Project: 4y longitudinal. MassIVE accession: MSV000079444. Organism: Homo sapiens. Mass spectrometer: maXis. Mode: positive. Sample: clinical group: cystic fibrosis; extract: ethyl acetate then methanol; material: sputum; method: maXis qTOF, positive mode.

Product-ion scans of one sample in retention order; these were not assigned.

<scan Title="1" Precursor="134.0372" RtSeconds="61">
<mass_to_charge>88.9550 97.9580 97.9886 98.1068 98.9603 106.9618 107.9604 109.0520 114.9157 115.9678 116.9313 121.0919 122.9606 124.9762 125.0215 126.9650 129.9960 130.9836</mass_to_charge>
<abundance>999 449 105 75 94 524 228 251 123 195 370 217 131 415 183 168 247 112</abundance>
</scan>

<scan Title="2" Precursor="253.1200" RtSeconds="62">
<mass_to_charge>90.0456 103.0515 120.0811 128.9913 145.0856 150.0597 180.9219 185.9027 196.0310 198.9231 200.9283 208.0289 216.9324 218.9407 226.0426 234.9484 235.9360 236.9480</mass_to_charge>
<abundance>221 367 999 269 231 310 354 225 221 300 221 313 430 414 285 689 303 307</abundance>
</scan>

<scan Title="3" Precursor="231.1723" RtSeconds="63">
<mass_to_charge>97.9924 100.0819 115.9721 116.9321 120.0850 129.0993 152.8999 168.9282 178.9167 178.9311 182.9190 186.9398 191.9370 195.9140 199.9515 200.9462 209.0325 212.9212</mass_to_charge>
<abundance>508 386 356 362 356 368 409 999 350 409 356 380 368 380 374 374 409 824</abundance>
</scan>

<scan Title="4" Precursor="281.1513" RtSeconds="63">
<mass_to_charge>91.0537 107.0504 119.0501 121.0831 129.1041 134.0598 136.0762 137.0775 146.0773 169.0580 200.0652 203.0393 220.9194 226.0389 237.8750 237.9272 261.0705 269.9133</mass_to_charge>
<abundance>254 203 447 265 275 300 999 306 172 170 280 180 170 290 167 180 170 177</abundance>
</scan>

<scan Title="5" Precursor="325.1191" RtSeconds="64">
<mass_to_charge>116.0728 123.0687 129.1040 136.9493 152.0594 165.0786 174.0537 175.0575 185.0896 188.9926 193.0636 208.0400 236.0369 255.9062 260.9150 263.8886 272.9594 277.9105</mass_to_charge>
<abundance>77 84 114 77 95 73 999 86 91 73 77 79 121 85 74 74 79 94</abundance>
</scan>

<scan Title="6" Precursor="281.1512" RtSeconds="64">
<mass_to_charge>107.0493 119.0497 120.0814 121.0805 129.0694 130.0663 131.0479 136.0764 158.0415 175.0908 182.0602 187.7716 192.9198 195.9057 208.0283 230.9298 233.9288 260.9145</mass_to_charge>
<abundance>801 793 793 526 511 770 946 991 579 808 747 526 541 526 907 999 534 564</abundance>
</scan>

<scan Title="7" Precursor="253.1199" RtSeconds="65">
<mass_to_charge>103.0536 110.9797 112.0768 120.0811 129.1247 131.0542 172.9684 177.0638 190.0175 194.9125 198.9257 200.9280 213.9207 216.9331 218.9350 234.9438 236.9484 248.9437</mass_to_charge>
<abundance>138 106 106 999 94 92 92 108 94 103 266 372 141 249 137 207 282 94</abundance>
</scan>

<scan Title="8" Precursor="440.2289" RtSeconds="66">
<mass_to_charge>112.0852 127.0839 137.0775 173.0918 186.0882 190.0118 209.0987 239.9330 240.1445 251.1136 303.1775 309.0901 312.1698 338.9857 343.1758 346.8503 354.0707 440.2336</mass_to_charge>
<abundance>555 555 343 840 314 314 338 314 420 463 333 396 348 352 348 319 357 999</abundance>
</scan>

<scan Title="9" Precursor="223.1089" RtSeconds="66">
<mass_to_charge>93.0715 103.0572 107.0092 107.0494 116.0728 116.9341 120.0806 130.0877 134.9430 136.9397 139.0136 140.9621 141.9622 152.9524 160.0091 170.9685 172.9723 176.9685</mass_to_charge>
<abundance>170 214 173 170 167 165 999 173 807 340 167 170 192 258 187 365 239 165</abundance>
</scan>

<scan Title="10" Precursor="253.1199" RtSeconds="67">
<mass_to_charge>103.0547 120.0810 121.0809 146.9711 158.9270 171.9765 174.9463 177.9164 183.0429 198.9181 200.9235 201.9461 208.9433 218.9431 228.9875 234.9423 235.1114 236.9500</mass_to_charge>
<abundance>372 999 175 177 162 143 151 156 147 301 149 160 141 183 141 225 143 248</abundance>
</scan>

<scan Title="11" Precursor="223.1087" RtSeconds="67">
<mass_to_charge>101.9885 104.0610 116.9321 120.0809 121.0867 129.1066 132.9314 134.0143 134.9395 147.0218 152.9516 155.9021 156.9724 168.9649 176.9817 182.9460 185.9543 214.0779</mass_to_charge>
<abundance>130 140 251 999 138 142 140 151 191 145 247 134 185 145 200 185 149 132</abundance>
</scan>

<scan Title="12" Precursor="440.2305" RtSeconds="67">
<mass_to_charge>112.0877 158.9961 173.0912 212.9263 262.0039 263.1230 268.1447 283.8743 339.8840 339.9410 350.1346 350.8798 357.8669 371.9901 388.8513 416.6944 434.1558 440.2242</mass_to_charge>
<abundance>320 320 999 283 306 292 325 288 325 297 311 339 311 344 297 297 330 618</abundance>
</scan>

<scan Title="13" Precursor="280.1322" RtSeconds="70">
<mass_to_charge>116.0771 120.0817 121.0853 131.0496 136.0783 137.0775 147.0934 163.9426 170.9627 175.0890 182.0604 189.0118 200.0720 204.9153 228.9283 233.8984 248.8966 277.9171</mass_to_charge>
<abundance>340 999 325 335 405 400 575 330 475 519 639 325 480 345 360 370 445 475</abundance>
</scan>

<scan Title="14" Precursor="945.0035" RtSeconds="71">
<mass_to_charge>174.9410 274.0950 469.9207 659.9946 730.7097 731.6945 764.8357 811.7621 818.0911 848.0461 872.6331 890.6385 927.0253 944.9980</mass_to_charge>
<abundance>237 421 202 491 482 403 96 140 377 412 254 263 280 999</abundance>
</scan>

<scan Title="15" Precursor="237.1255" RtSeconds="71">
<mass_to_charge>92.9487 104.0570 110.0758 116.9383 117.9652 120.0799 137.0052 143.9635 148.0769 158.0540 162.0092 167.9227 183.9165 192.9530 200.9280 210.9561 212.9147 218.9393</mass_to_charge>
<abundance>251 226 474 233 230 999 292 237 321 241 230 350 343 233 766 310 241 343</abundance>
</scan>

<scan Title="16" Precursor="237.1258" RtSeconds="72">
<mass_to_charge>116.9278 120.0805 127.0077 134.9514 150.9234 152.9527 163.9554 165.9055 182.9154 194.9087 200.9300 200.9547 201.9261 203.9347 208.9389 216.9307 218.9376 234.9363</mass_to_charge>
<abundance>216 999 161 172 184 149 154 211 161 161 388 156 299 170 163 227 317 156</abundance>
</scan>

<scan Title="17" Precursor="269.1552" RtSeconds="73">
<mass_to_charge>117.9969 120.0829 129.1032 133.0645 134.9416 136.0765 147.1149 173.1303 174.9989 176.1091 185.9136 198.9004 198.9593 200.9462 207.0862 221.9352 230.9255 243.9511</mass_to_charge>
<abundance>483 999 363 297 793 380 417 347 264 413 310 326 293 281 293 289 363 339</abundance>
</scan>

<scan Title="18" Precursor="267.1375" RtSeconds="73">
<mass_to_charge>113.0714 115.0886 117.0585 120.0811 121.0897 124.0022 129.1044 131.0519 156.0363 160.9116 170.0038 196.9321 200.9282 207.9463 212.9234 230.9311 244.9312 253.9298</mass_to_charge>
<abundance>183 186 188 999 448 180 259 191 180 183 183 183 186 188 210 221 188 194</abundance>
</scan>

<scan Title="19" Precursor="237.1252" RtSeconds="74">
<mass_to_charge>97.0864 117.9674 120.0815 124.0887 129.1011 134.9444 152.9303 152.9538 155.9269 161.9580 167.1151 183.9406 195.0486 198.9254 200.9253 218.9404 231.9484 234.9459</mass_to_charge>
<abundance>183 189 999 248 193 193 189 183 215 251 199 196 186 193 542 264 258 225</abundance>
</scan>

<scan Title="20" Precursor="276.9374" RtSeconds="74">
<mass_to_charge>97.9925 119.0442 121.0853 134.9479 136.0750 138.0658 153.0648 153.9180 170.9665 185.1112 189.9377 190.9237 191.9416 194.9104 195.1126 212.9189 231.9291 243.0939</mass_to_charge>
<abundance>271 271 267 518 999 275 267 325 329 428 312 296 719 419 288 403 284 284</abundance>
</scan>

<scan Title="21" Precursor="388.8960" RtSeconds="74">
<mass_to_charge>149.0275 187.1177 195.0820 215.1368 248.9563 253.9298 263.8821 266.8778 276.0590 276.8946 291.8973 297.8936 301.9071 316.8495 319.9466 320.8764 334.8586 350.8723</mass_to_charge>
<abundance>749 830 856 580 589 794 598 696 687 963 589 633 598 616 633 633 999 785</abundance>
</scan>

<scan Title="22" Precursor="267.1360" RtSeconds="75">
<mass_to_charge>91.0550 102.0568 120.0833 121.0860 131.0451 136.0781 141.0626 146.0618 169.0684 170.9653 185.0219 198.9537 208.9347 214.0604 220.9151 223.1168 236.9486 249.9433</mass_to_charge>
<abundance>328 253 999 391 296 438 249 253 253 272 304 249 249 308 269 249 359 265</abundance>
</scan>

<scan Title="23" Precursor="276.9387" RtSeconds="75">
<mass_to_charge>120.0408 120.0800 134.9429 136.0755 147.1159 149.0752 169.0322 176.1170 184.0756 194.9123 195.9140 198.9313 199.1146 200.9280 204.9124 212.9186 216.9347 239.9515</mass_to_charge>
<abundance>271 303 999 417 275 271 271 268 279 374 279 271 291 311 287 378 283 326</abundance>
</scan>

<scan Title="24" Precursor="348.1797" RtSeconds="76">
<mass_to_charge>109.0321 129.1032 139.0511 141.1453 144.0677 167.0791 189.0877 226.0913 230.9311 231.0067 260.9143 261.0609 272.8921 291.8906 299.9052 300.9036 309.9024 341.1952</mass_to_charge>
<abundance>519 503 511 503 883 534 565 619 999 527 527 542 596 511 713 558 534 573</abundance>
</scan>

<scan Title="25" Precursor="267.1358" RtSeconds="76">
<mass_to_charge>91.0668 116.9300 119.0514 120.0836 129.1019 131.0492 136.0793 140.0032 146.0620 166.0885 173.1278 183.9379 189.9761 207.1091 242.9016 246.9037 248.9446 254.9615</mass_to_charge>
<abundance>381 438 324 999 587 330 484 324 582 391 417 427 412 484 397 319 397 458</abundance>
</scan>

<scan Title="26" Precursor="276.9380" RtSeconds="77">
<mass_to_charge>116.0700 123.0577 129.1020 134.9430 136.0750 161.9408 165.0632 180.9462 192.8507 195.9113 198.0845 207.0805 213.9233 215.1416 229.9100 230.9323 232.9237 236.9091</mass_to_charge>
<abundance>607 248 413 579 999 244 277 841 244 349 248 244 356 323 244 424 331 270</abundance>
</scan>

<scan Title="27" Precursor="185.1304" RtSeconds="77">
<mass_to_charge>97.9614 106.9641 115.9696 116.9699 118.0644 124.9737 126.0929 132.0334 133.9794 135.9729 138.9901 142.9841 143.0735 144.0837 156.9625 172.9749 174.9778 176.9818</mass_to_charge>
<abundance>431 409 495 455 242 999 342 205 442 213 202 813 253 312 366 218 250 299</abundance>
</scan>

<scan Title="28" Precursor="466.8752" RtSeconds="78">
<mass_to_charge>119.0203 130.0650 227.1181 327.7289 332.8651 346.6613 352.8705 357.3964 358.7296 360.1331 368.8903 369.3654 370.8897 371.4031 378.8433 388.3531 405.3367 445.6974</mass_to_charge>
<abundance>285 253 285 261 265 277 379 342 298 339 379 269 999 281 294 294 310 257</abundance>
</scan>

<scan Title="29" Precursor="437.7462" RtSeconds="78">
<mass_to_charge>127.0864 143.0837 156.0761 203.0640 213.0888 262.9357 291.0853 300.1460 325.8401 327.8875 329.3522 338.9088 354.6626 380.2227 382.2589 387.3497 388.9612 403.1599</mass_to_charge>
<abundance>999 721 675 897 647 629 601 666 620 592 796 592 666 759 611 601 647 620</abundance>
</scan>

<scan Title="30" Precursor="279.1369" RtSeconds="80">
<mass_to_charge>91.0543 107.0539 110.0715 114.0576 116.0714 118.0658 119.0482 119.9628 120.0812 136.0402 136.0766 147.0507 155.0831 170.9641 175.0911 186.9816 200.0219 230.9290</mass_to_charge>
<abundance>468 303 299 303 535 294 303 294 816 321 999 464 348 464 379 357 326 415</abundance>
</scan>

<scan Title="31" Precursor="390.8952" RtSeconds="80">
<mass_to_charge>111.0908 114.0363 124.0443 149.0222 186.0900 208.1041 238.0869 258.8781 273.8479 273.9237 274.8893 276.8853 284.8610 298.8579 299.8944 312.9125 335.0617 358.8653</mass_to_charge>
<abundance>215 286 242 999 209 203 209 203 200 209 209 236 221 227 233 274 224 218</abundance>
</scan>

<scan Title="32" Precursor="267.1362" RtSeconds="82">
<mass_to_charge>103.0552 120.0815 129.1056 130.0672 131.0485 134.9434 152.9516 158.0934 159.9462 180.9507 185.9081 203.9194 209.0929 236.9478 239.9380 246.9119 246.9318 251.9294</mass_to_charge>
<abundance>200 999 160 173 162 223 187 270 149 149 277 166 164 194 338 182 198 151</abundance>
</scan>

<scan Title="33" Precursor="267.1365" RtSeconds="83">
<mass_to_charge>109.9959 120.0803 129.1016 133.1012 134.9398 152.9535 166.0880 170.9697 172.0261 176.9049 185.9069 192.9585 213.9149 221.1354 230.9401 234.9710 239.9391 254.9806</mass_to_charge>
<abundance>121 999 111 109 253 129 104 142 106 176 102 107 107 114 104 106 106 153</abundance>
</scan>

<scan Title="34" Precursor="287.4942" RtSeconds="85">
<mass_to_charge>127.0845 129.1021 147.0483 157.1082 194.9097 203.9165 205.9936 209.9514 215.0470 243.0512 244.9184 245.9165 248.0778 261.9234 262.1135 262.9391 264.9307 284.1460</mass_to_charge>
<abundance>642 777 634 507 864 523 563 523 880 999 587 587 516 523 658 674 531 523</abundance>
</scan>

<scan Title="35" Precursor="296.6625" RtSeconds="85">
<mass_to_charge>96.9707 109.1028 120.0807 129.1022 147.1130 166.0878 167.0447 173.1290 204.9334 214.9203 227.9496 232.9304 235.1408 247.9555 262.0168 267.9128 270.9205 278.9094</mass_to_charge>
<abundance>383 367 918 545 481 999 362 621 356 502 481 556 421 405 481 383 491 362</abundance>
</scan>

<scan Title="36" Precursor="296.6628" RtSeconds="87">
<mass_to_charge>101.9543 120.0800 123.1151 155.0459 162.0117 166.0858 173.1268 189.9240 206.0650 210.9110 211.0834 217.1475 230.9361 231.1121 237.8996 256.0017 264.9436 278.9011</mass_to_charge>
<abundance>331 999 312 540 336 383 455 346 327 346 331 341 469 729 317 398 346 393</abundance>
</scan>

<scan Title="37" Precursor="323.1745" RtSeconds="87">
<mass_to_charge>113.0722 120.0809 121.0871 155.9195 162.9397 162.9884 166.0867 167.0971 181.0933 186.1253 187.0605 194.9180 200.0416 264.8626 268.9138 269.9131 278.9333 279.9114</mass_to_charge>
<abundance>660 900 395 493 395 475 999 395 395 506 444 413 419 401 487 456 432 426</abundance>
</scan>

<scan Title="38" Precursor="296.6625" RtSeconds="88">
<mass_to_charge>117.0893 120.0812 121.0853 129.1024 145.0568 147.1135 166.0865 167.0930 203.9137 208.1214 227.9046 231.1183 235.1236 250.9385 260.9092 267.8834 278.1562 282.0531</mass_to_charge>
<abundance>230 999 310 332 227 674 827 230 227 230 236 405 227 294 265 271 559 246</abundance>
</scan>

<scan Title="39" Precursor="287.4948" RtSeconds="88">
<mass_to_charge>105.0684 120.0757 141.1051 153.1018 192.0335 198.9172 199.1039 209.9456 222.9206 228.8898 244.9175 260.9447 261.0599 262.9414 270.9508 272.9134 275.9168 276.0821</mass_to_charge>
<abundance>684 583 601 657 666 842 592 870 620 592 999 675 953 666 601 666 712 629</abundance>
</scan>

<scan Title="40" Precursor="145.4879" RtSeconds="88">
<mass_to_charge>97.9577 97.9932 98.9579 102.9555 104.0103 106.9640 107.9625 115.9696 116.9335 117.0584 118.0637 119.0680 124.9370 124.9735 133.9791 134.9419 134.9768 142.9836</mass_to_charge>
<abundance>619 513 321 289 481 632 513 949 293 486 280 312 275 637 609 664 293 999</abundance>
</scan>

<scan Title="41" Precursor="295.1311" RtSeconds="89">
<mass_to_charge>103.0565 120.0809 121.0854 130.0854 158.9312 164.0701 166.0901 191.9453 199.9318 208.8800 210.9475 230.9281 239.9176 239.9422 245.9321 252.9160 258.9685 276.8896</mass_to_charge>
<abundance>160 999 248 258 179 188 379 219 176 165 165 219 172 207 176 162 162 165</abundance>
</scan>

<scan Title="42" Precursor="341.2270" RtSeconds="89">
<mass_to_charge>110.0708 131.0542 156.0860 166.0850 235.0381 252.9160 254.1709 258.8949 263.1834 270.9230 278.8996 281.1681 282.9998 285.1231 290.8477 290.8986 317.8781 321.8968</mass_to_charge>
<abundance>999 390 372 813 502 429 463 406 728 435 395 378 384 435 418 390 401 559</abundance>
</scan>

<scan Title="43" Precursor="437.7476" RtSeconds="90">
<mass_to_charge>127.0853 155.0825 224.1406 249.1102 252.1379 281.8927 301.9140 306.8618 312.6905 332.3641 344.9662 351.9729 354.8404 360.6961 361.2936 373.8426 428.7322 435.1059</mass_to_charge>
<abundance>512 999 335 340 634 330 345 360 416 355 385 330 340 411 345 360 375 482</abundance>
</scan>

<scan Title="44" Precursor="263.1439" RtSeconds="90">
<mass_to_charge>96.0694 98.9741 101.9554 115.9699 121.0350 127.0884 159.0162 160.9848 178.9251 185.9109 193.8913 198.0845 198.9373 200.9276 203.9137 215.0370 219.9384 236.9460</mass_to_charge>
<abundance>457 678 435 535 464 457 442 507 514 514 442 435 970 999 435 428 457 614</abundance>
</scan>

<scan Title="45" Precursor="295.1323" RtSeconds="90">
<mass_to_charge>102.0588 120.0804 121.0851 127.1221 129.0962 137.0984 149.0623 166.0865 173.9999 186.9235 187.9224 210.1750 214.9991 222.0242 230.9385 231.9363 248.9437 269.9253</mass_to_charge>
<abundance>116 999 150 114 116 114 126 183 124 162 121 167 129 119 128 117 124 181</abundance>
</scan>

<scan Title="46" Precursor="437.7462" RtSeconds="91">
<mass_to_charge>127.0879 155.0811 209.0872 294.8802 306.9002 309.0446 310.8140 327.8781 332.8940 352.3277 353.2361 361.9066 372.9043 381.2556 389.8724 394.8705 409.2809 415.9431</mass_to_charge>
<abundance>732 999 478 549 506 485 535 485 823 957 500 492 500 485 563 570 478 506</abundance>
</scan>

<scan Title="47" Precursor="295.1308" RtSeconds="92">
<mass_to_charge>103.0511 120.0804 121.0845 130.0843 166.0645 166.0850 173.9290 182.9513 204.9272 206.9001 211.0226 225.9319 234.9344 260.8958 260.9218 269.9172 271.9247 278.9033</mass_to_charge>
<abundance>112 999 212 246 142 179 144 125 119 119 117 123 125 199 121 132 123 149</abundance>
</scan>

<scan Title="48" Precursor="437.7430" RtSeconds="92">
<mass_to_charge>127.0907 224.0780 284.0823 314.3467 315.3426 317.9668 322.8973 327.9920 329.8870 334.8869 348.0671 365.8777 366.8700 383.8481 387.3654 396.3991 409.2286 428.8393</mass_to_charge>
<abundance>629 612 568 586 603 612 646 551 999 586 577 577 861 715 646 551 586 551</abundance>
</scan>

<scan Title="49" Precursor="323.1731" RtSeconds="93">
<mass_to_charge>103.0566 113.0699 120.0810 126.0607 166.0861 170.9003 231.9319 233.8923 257.1270 259.9110 260.1388 267.9117 268.8583 269.9199 279.9034 290.1184 300.9051 301.8828</mass_to_charge>
<abundance>186 470 999 179 340 179 191 176 176 174 169 290 174 275 220 169 249 174</abundance>
</scan>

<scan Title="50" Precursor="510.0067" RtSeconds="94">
<mass_to_charge>235.0198 345.1178 361.6606 375.8463 376.8308 383.4505 388.8893 403.0880 411.9022 422.1110 422.4014 429.8332 450.8973 458.1442 466.3339 471.2073 471.7907 487.2879</mass_to_charge>
<abundance>883 732 778 755 883 778 930 744 836 755 697 697 813 999 778 767 778 778</abundance>
</scan>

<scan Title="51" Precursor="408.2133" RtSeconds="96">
<mass_to_charge>136.0797 251.9073 252.1411 258.1077 259.0550 271.1245 321.8968 323.2184 347.3954 349.3976 352.8784 353.3258 366.8728 371.7484 374.3854 375.3448 385.1945 387.2048</mass_to_charge>
<abundance>999 507 578 578 539 570 562 539 539 562 710 507 663 593 585 515 515 562</abundance>
</scan>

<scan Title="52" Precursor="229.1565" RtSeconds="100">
<mass_to_charge>100.9300 110.0758 116.0720 149.9026 155.9195 156.9226 158.9722 163.9375 164.9261 167.9188 170.9211 173.9316 174.9305 174.9594 178.9053 179.9114 200.9485 202.9457</mass_to_charge>
<abundance>684 488 999 511 755 535 503 739 519 551 527 535 551 606 488 535 653 519</abundance>
</scan>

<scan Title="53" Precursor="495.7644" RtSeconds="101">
<mass_to_charge>127.0874 155.0835 230.9311 305.1212 368.8378 369.3922 370.6939 373.8772 398.3471 400.3755 401.9659 420.1996 420.7097 425.9839 427.2582 427.8232 432.3414 479.6779</mass_to_charge>
<abundance>621 999 372 390 402 408 390 384 372 463 408 475 378 518 384 798 396 463</abundance>
</scan>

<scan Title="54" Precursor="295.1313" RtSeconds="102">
<mass_to_charge>96.0167 102.0555 120.0812 158.9245 166.0871 172.0470 186.1009 187.0305 188.9729 196.8930 215.8813 224.0900 224.9070 230.9413 232.1000 260.9024 269.9219 270.9268</mass_to_charge>
<abundance>180 267 999 146 352 146 156 172 172 149 146 158 149 154 168 215 295 279</abundance>
</scan>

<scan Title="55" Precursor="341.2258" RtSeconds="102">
<mass_to_charge>110.0718 163.0782 214.9290 224.8861 234.9039 252.8734 252.9223 260.0490 262.8938 275.1438 278.9167 279.1162 280.1718 287.8483 297.1960 305.8808 315.2012 320.2386</mass_to_charge>
<abundance>999 288 268 268 365 307 284 350 307 272 311 276 404 264 327 260 327 361</abundance>
</scan>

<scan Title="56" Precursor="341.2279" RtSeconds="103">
<mass_to_charge>110.0712 119.0550 141.1051 211.9198 227.1391 240.1772 242.9090 251.9231 255.1745 260.8519 263.1793 270.9242 280.0246 280.9424 288.9027 291.9042 299.9123 319.7188</mass_to_charge>
<abundance>999 330 317 321 339 343 473 326 379 468 593 352 317 321 326 317 375 339</abundance>
</scan>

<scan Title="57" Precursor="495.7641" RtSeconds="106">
<mass_to_charge>127.0870 155.0816 224.1376 229.0989 244.1283 342.8883 356.0507 359.0085 385.4524 391.7176 396.9541 405.3847 409.8327 418.7194 426.8452 472.2706 473.6990 474.3012</mass_to_charge>
<abundance>627 999 422 385 385 639 416 434 391 490 447 403 490 428 428 478 459 416</abundance>
</scan>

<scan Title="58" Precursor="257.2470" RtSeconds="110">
<mass_to_charge>133.9839 136.0669 142.9861 153.0008 155.0261 158.0164 158.9384 181.1067 183.9037 191.9439 193.9384 194.9161 198.9217 218.9407 221.1768 234.9465 236.9496 252.9519</mass_to_charge>
<abundance>448 480 474 480 519 532 448 441 448 448 460 441 753 947 480 649 999 739</abundance>
</scan>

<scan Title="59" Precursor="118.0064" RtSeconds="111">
<mass_to_charge>102.9252</mass_to_charge>
<abundance>999</abundance>
</scan>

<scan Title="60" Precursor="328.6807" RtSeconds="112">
<mass_to_charge>129.1076 167.0868 181.0665 207.9520 211.9633 222.0746 242.7434 244.1252 246.1381 248.9081 261.9460 263.0907 263.1440 265.8947 269.9232 275.2791 282.9362 298.8820</mass_to_charge>
<abundance>611 611 592 638 629 620 703 638 694 823 666 638 768 666 999 601 675 666</abundance>
</scan>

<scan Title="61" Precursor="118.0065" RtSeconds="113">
<mass_to_charge>63.1046 97.9886 99.7876 116.0021</mass_to_charge>
<abundance>188 660 434 999</abundance>
</scan>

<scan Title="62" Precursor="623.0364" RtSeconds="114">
<mass_to_charge>267.9421 288.9399 351.9767 367.3639 390.8515 393.2869 411.8618 447.1229 447.8723 462.7821 492.2825 518.9066 528.1779 537.9374 540.0046 541.0068 558.0204 623.0351</mass_to_charge>
<abundance>406 466 542 525 440 525 669 601 542 415 533 449 576 432 737 423 474 999</abundance>
</scan>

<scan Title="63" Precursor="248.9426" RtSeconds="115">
<mass_to_charge>92.0586 116.9355 121.9915 128.9981 129.1021 136.9307 144.0614 155.9195 163.9656 176.9288 177.0823 186.9241 191.9205 191.9398 194.9068 196.9433 201.9518 209.9527</mass_to_charge>
<abundance>550 926 788 541 568 513 752 559 596 935 532 522 532 999 586 632 660 641</abundance>
</scan>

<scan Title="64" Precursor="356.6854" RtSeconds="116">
<mass_to_charge>111.0761 129.1021 163.0418 165.0683 194.9157 226.1144 230.9312 248.1185 250.0282 269.9221 278.9377 281.8978 282.8860 288.9298 290.9045 309.9018 312.8792 342.8883</mass_to_charge>
<abundance>672 854 826 599 663 636 872 690 654 663 763 636 654 999 627 681 627 699</abundance>
</scan>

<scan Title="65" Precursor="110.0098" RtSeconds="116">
<mass_to_charge>49.7423 100.9540 101.2141</mass_to_charge>
<abundance>176 999 176</abundance>
</scan>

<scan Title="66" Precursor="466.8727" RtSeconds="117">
<mass_to_charge>167.1177 247.0976 265.0246 288.1151 293.8524 307.9680 316.8490 324.4011 325.3876 334.8688 342.8957 352.8702 355.8743 367.1236 370.8829 371.8974 374.8861 464.2904</mass_to_charge>
<abundance>385 430 407 391 396 385 391 391 391 915 363 949 502 368 999 419 368 396</abundance>
</scan>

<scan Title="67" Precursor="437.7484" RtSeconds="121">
<mass_to_charge>127.0867 155.0853 156.0835 244.1339 268.1082 324.8422 330.8962 339.3925 345.1992 345.8873 346.1686 361.1990 371.9671 372.8735 378.8811 385.8510 408.6571 412.3708</mass_to_charge>
<abundance>591 999 435 686 469 455 462 428 455 442 428 442 537 442 449 442 537 435</abundance>
</scan>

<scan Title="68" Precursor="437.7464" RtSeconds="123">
<mass_to_charge>127.0870 155.0816 157.1021 215.1384 303.8710 305.0169 314.9045 315.8552 320.0107 322.3754 323.8780 327.2139 336.3416 336.8382 338.3484 360.7037 380.0403 403.9355</mass_to_charge>
<abundance>459 999 213 196 222 190 196 187 190 199 280 240 216 222 196 365 213 202</abundance>
</scan>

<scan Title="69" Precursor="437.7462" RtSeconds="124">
<mass_to_charge>127.0856 155.0809 189.0884 199.1082 252.1348 283.1772 312.1803 314.8770 320.8550 342.4057 355.8405 357.2083 364.0110 366.8606 372.7122 380.2336 396.8510 409.2407</mass_to_charge>
<abundance>500 999 372 377 638 566 372 372 461 372 394 400 372 638 377 372 405 394</abundance>
</scan>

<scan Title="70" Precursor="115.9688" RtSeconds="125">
<mass_to_charge>97.9886 107.9645</mass_to_charge>
<abundance>636 999</abundance>
</scan>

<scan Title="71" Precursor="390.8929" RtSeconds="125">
<mass_to_charge>102.0549 132.1064 150.0634 159.1191 180.1037 240.0378 243.0629 247.8772 293.9138 294.9069 302.3568 311.3862 312.8700 318.8677 323.2264 336.8701 372.8984 381.2634</mass_to_charge>
<abundance>894 577 552 569 601 560 560 641 625 779 569 569 772 999 577 609 763 552</abundance>
</scan>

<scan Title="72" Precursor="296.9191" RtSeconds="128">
<mass_to_charge>117.9588 129.1055 137.0658 175.1358 181.1683 187.1095 210.9186 214.1303 214.9234 225.8631 239.9515 242.0958 249.9086 252.9128 260.9195 267.0307 278.9032 279.9012</mass_to_charge>
<abundance>512 520 553 537 586 512 503 520 834 537 528 611 545 900 999 611 826 553</abundance>
</scan>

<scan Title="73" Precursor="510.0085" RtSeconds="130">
<mass_to_charge>171.0851 276.1516 279.1441 333.1555 354.9213 360.9154 370.8866 374.0928 388.8935 391.6900 416.8366 421.5183 425.0520 431.3694 443.4860 450.3016 452.1575 472.8158</mass_to_charge>
<abundance>550 541 559 596 504 669 907 541 999 578 559 550 541 596 513 559 541 596</abundance>
</scan>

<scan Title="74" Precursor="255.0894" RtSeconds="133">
<mass_to_charge>129.1013 174.0498 182.0990 183.0779 183.9135 184.9143 194.9097 195.0764 196.0701 213.9246 216.9307 217.9263 218.9379 219.9414 232.9294 234.9450 236.9456 252.9532</mass_to_charge>
<abundance>371 382 492 361 534 424 361 356 398 821 795 434 853 439 638 999 941 638</abundance>
</scan>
